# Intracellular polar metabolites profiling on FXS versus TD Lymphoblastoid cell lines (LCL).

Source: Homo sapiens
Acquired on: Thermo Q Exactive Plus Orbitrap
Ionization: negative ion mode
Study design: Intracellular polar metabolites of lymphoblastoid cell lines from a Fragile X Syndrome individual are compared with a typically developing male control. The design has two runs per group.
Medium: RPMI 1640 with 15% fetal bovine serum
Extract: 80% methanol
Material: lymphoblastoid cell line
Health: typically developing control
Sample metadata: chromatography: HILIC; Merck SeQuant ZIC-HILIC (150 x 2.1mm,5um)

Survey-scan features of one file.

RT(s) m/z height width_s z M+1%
484 183.138 4.5e4 10 - -
484 382.049 7.2e4 7 - -
484 493.053 5.1e4 7 - -
485 292.059 3.6e5 10 - -
485 304.071 3.5e5 9 1 13
485 313.113 1.6e5 8 - -
485 471.071 1.2e5 9 1 15
485 231.099 1.0e5 10 - -
485 436.113 1.0e5 11 - -
485 273.000 9.6e4 20 - -
485 122.032 9.0e4 24 - -
485 439.055 5.6e4 10 - -
485 148.061 5.5e4 9 - -
485 144.110 5.4e4 30 - -
485 125.899 5.2e4 7 - -
485 319.027 5.1e4 7 - -
485 101.034 4.3e4 14 - -
485 308.119 4.1e4 12 - -
486 432.130 2.9e5 7 1 15
486 383.101 1.6e5 9 1 12
486 458.127 5.9e4 9 - -
486 382.104 4.6e4 9 - -
486 276.064 4.1e4 7 - -
487 124.001 3.6e5 9 - -
487 125.023 1.1e5 36 - -
487 202.035 6.1e4 10 - -
487 123.990 5.6e4 7 - -
487 181.038 4.4e4 7 - -
487 438.116 4.2e4 10 - -
488 115.002 4.2e5 16 - -
488 124.019 1.8e5 7 - -
488 101.071 1.4e5 14 - -
488 145.043 9.6e4 10 - -
488 364.092 9.2e4 13 1 9
488 241.012 8.7e4 10 - -
488 96.976 7.3e4 29 - -
488 140.071 6.9e4 61 - -
488 318.077 6.7e4 9 1 10
488 270.066 6.2e4 10 - -
490 167.043 2.9e5 18 - -
490 123.995 1.3e5 14 - -
490 787.118 1.2e5 13 - -
490 250.026 1.0e5 13 - -
490 185.041 7.8e4 10 - -
490 417.061 6.1e4 17 - -
490 136.039 5.8e4 13 - -
490 73.568 4.6e4 7 - -
490 320.066 4.0e4 11 - -
491 173.045 2.9e5 18 - -
491 343.082 2.2e5 9 1 13
491 212.075 1.0e5 31 - -
491 291.131 9.7e4 12 1 5
491 106.980 9.1e4 14 - -
491 244.084 7.9e4 4 - -
492 107.024 3.9e5 14 - -
492 125.034 3.9e5 18 - -
492 133.051 3.5e5 9 - -
492 94.003 3.0e5 6 - -
492 146.058 3.0e5 14 - -
492 90.008 3.0e5 7 - -
492 270.077 2.9e5 11 - -
492 93.008 2.9e5 19 - -
492 251.018 2.2e5 11 - -
492 152.046 2.0e5 7 - -
492 76.003 2.0e5 6 - -
492 164.046 1.8e5 6 - -
492 110.024 1.6e5 80 - -
492 166.061 1.5e5 14 - -
492 139.050 1.4e5 7 - -
492 140.046 1.4e5 6 - -
492 138.030 1.3e5 16 - -
492 115.014 1.3e5 6 - -
492 119.024 1.3e5 7 - -
492 214.073 1.2e5 7 - -
492 135.055 1.2e5 21 - -
492 158.046 1.2e5 7 - -
492 132.019 1.1e5 6 - -
492 205.073 1.1e5 4 - -
492 213.089 1.0e5 7 - -
492 196.062 9.9e4 6 - -
492 164.082 9.4e4 7 - -
492 178.061 8.9e4 7 - -
492 151.050 8.0e4 29 - -
492 167.071 7.9e4 17 - -
492 193.072 7.7e4 6 - -
492 146.054 7.6e4 6 - -
492 162.030 7.3e4 17 - -
492 191.093 6.7e4 7 - -
492 211.073 6.5e4 7 - -
492 212.094 6.3e4 7 - -
492 230.068 5.9e4 5 - -
492 204.089 5.6e4 7 - -
492 199.073 5.4e4 6 - -
492 356.150 4.0e4 6 - -
494 125.003 3.0e5 14 - -
494 174.066 7.8e4 7 - -
494 149.986 7.4e4 9 - -
494 137.023 7.4e4 4 - -
494 167.057 7.1e4 20 - -
494 235.170 4.6e4 37 - -
